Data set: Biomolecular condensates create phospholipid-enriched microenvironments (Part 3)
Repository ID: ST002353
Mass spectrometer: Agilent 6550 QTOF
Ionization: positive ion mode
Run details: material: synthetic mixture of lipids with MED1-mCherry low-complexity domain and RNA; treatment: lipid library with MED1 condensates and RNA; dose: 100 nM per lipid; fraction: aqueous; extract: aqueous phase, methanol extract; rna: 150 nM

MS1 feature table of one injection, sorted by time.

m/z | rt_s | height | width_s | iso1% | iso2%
265.254 | 1610 | 3.3e4 | 91 | - | -
227.160 | 1610 | 2.9e4 | 91 | - | -
356.244 | 1610 | 2.7e4 | 91 | - | -
195.139 | 1610 | 1.8e4 | 91 | - | -
213.114 | 1610 | 1.7e4 | 91 | - | -
240.168 | 1610 | 1.4e4 | 91 | - | -
201.089 | 1610 | 1.3e4 | 45 | - | -
314.097 | 1610 | 1.2e4 | 88 | - | -
249.148 | 1610 | 1.2e4 | 65 | - | -
233.155 | 1610 | 1.1e4 | 13 | - | -
122.097 | 1610 | 1.0e4 | 27 | - | -
239.128 | 1611 | 2.6e4 | 11 | - | -
153.092 | 1611 | 1.9e4 | 91 | - | -
175.112 | 1611 | 1.8e4 | 91 | - | -
195.175 | 1611 | 1.4e4 | 91 | - | -
449.289 | 1611 | 1.2e4 | 108 | - | -
229.180 | 1611 | 1.0e4 | 13 | - | -
274.202 | 1611 | 1.0e4 | 8 | - | -
199.098 | 1611 | 9.9e3 | 12 | - | -
239.234 | 1611 | 9.6e3 | 10 | - | -
269.169 | 1611 | 4.1e4 | 35 | - | -
420.328 | 1611 | 2.4e4 | 35 | - | -
153.086 | 1611 | 1.9e4 | 35 | - | -
214.085 | 1611 | 1.9e4 | 35 | - | -
261.236 | 1611 | 1.7e4 | 35 | - | -
247.200 | 1611 | 1.4e4 | 35 | - | -
270.170 | 1611 | 1.4e4 | 35 | - | -
227.124 | 1611 | 1.2e4 | 10 | - | -
99.039 | 1611 | 1.2e4 | 35 | - | -
264.238 | 1611 | 1.1e4 | 35 | - | -
177.051 | 1611 | 1.1e4 | 14 | - | -
191.137 | 1611 | 9.4e3 | 14 | - | -
255.118 | 1612 | 5.1e4 | 35 | - | -
295.099 | 1612 | 5.0e4 | 35 | - | -
267.153 | 1612 | 4.5e4 | 35 | - | -
162.094 | 1612 | 3.2e4 | 35 | - | -
285.165 | 1612 | 2.8e4 | 35 | - | -
181.153 | 1612 | 1.2e4 | 24 | - | -
133.045 | 1612 | 1.2e4 | 32 | - | -
102.087 | 1612 | 1.1e4 | 11 | - | -
322.239 | 1613 | 2.9e4 | 91 | - | -
205.087 | 1613 | 2.5e4 | 91 | - | -
347.184 | 1613 | 2.4e4 | 91 | - | -
255.159 | 1613 | 2.4e4 | 91 | - | -
199.170 | 1613 | 2.2e4 | 91 | - | -
171.140 | 1613 | 2.0e4 | 91 | - | -
247.227 | 1613 | 1.6e4 | 87 | - | -
181.123 | 1613 | 1.6e4 | 91 | - | -
279.270 | 1613 | 1.5e4 | 91 | - | -
279.230 | 1613 | 1.2e4 | 52 | - | -
303.270 | 1613 | 9.7e3 | 13 | - | -
201.113 | 1614 | 1.4e4 | 91 | - | -
115.034 | 1615 | 5.1e4 | 35 | - | -
160.055 | 1615 | 4.3e4 | 35 | - | -
205.153 | 1615 | 2.5e4 | 35 | - | -
213.107 | 1615 | 1.6e4 | 35 | - | -
275.231 | 1615 | 1.3e4 | 26 | - | -
265.209 | 1615 | 1.3e4 | 35 | - | -
342.228 | 1617 | 2.7e4 | 91 | - | -
193.123 | 1618 | 1.6e4 | 91 | - | -
167.072 | 1618 | 8.4e3 | 7 | - | -
275.257 | 1619 | 1.3e4 | 11 | - | -
111.081 | 1619 | 1.3e4 | 37 | - | -
191.144 | 1619 | 9.3e3 | 7 | - | -
213.150 | 1620 | 2.5e4 | 91 | - | -
95.086 | 1620 | 2.3e4 | 91 | - | -
219.105 | 1620 | 1.8e4 | 23 | - | -
280.164 | 1620 | 1.5e4 | 91 | - | -
275.238 | 1620 | 1.3e4 | 18 | - | -
99.045 | 1620 | 1.2e4 | 5 | - | -
233.155 | 1620 | 1.1e4 | 12 | - | -
261.186 | 1620 | 1.1e4 | 23 | - | -
199.097 | 1620 | 1.0e4 | 22 | - | -
278.264 | 1620 | 1.0e4 | 23 | - | -
299.163 | 1621 | 2.4e4 | 91 | - | -
353.236 | 1621 | 1.1e4 | 17 | - | -
327.079 | 1621 | 9.5e3 | 23 | - | -
629.151 | 1621 | 9.2e3 | 25 | - | -
220.143 | 1622 | 2.6e4 | 91 | - | -
358.225 | 1622 | 1.4e4 | 91 | - | -
292.200 | 1624 | 1.4e4 | 91 | - | -
239.234 | 1624 | 9.6e3 | 7 | - | -
197.082 | 1625 | 2.1e4 | 91 | - | -
386.255 | 1625 | 1.1e4 | 32 | - | -
303.269 | 1625 | 1.0e4 | 12 | - | -
224.130 | 1627 | 3.4e4 | 91 | - | -
281.176 | 1627 | 1.4e4 | 91 | - | -
267.232 | 1627 | 1.1e4 | 52 | - | -
177.057 | 1627 | 9.8e3 | 17 | - | -
239.128 | 1628 | 2.6e4 | 18 | - | -
181.051 | 1628 | 2.4e4 | 91 | - | -
183.102 | 1628 | 2.3e4 | 91 | - | -
213.186 | 1628 | 2.2e4 | 91 | - | -
289.249 | 1628 | 1.6e4 | 91 | - | -
179.144 | 1628 | 1.1e4 | 43 | - | -
328.213 | 1629 | 3.2e4 | 91 | - | -
269.248 | 1629 | 2.0e4 | 91 | - | -
190.108 | 1629 | 1.0e4 | 29 | - | -
165.056 | 1630 | 4.9e4 | 91 | - | -
346.011 | 1630 | 4.8e4 | 91 | - | -
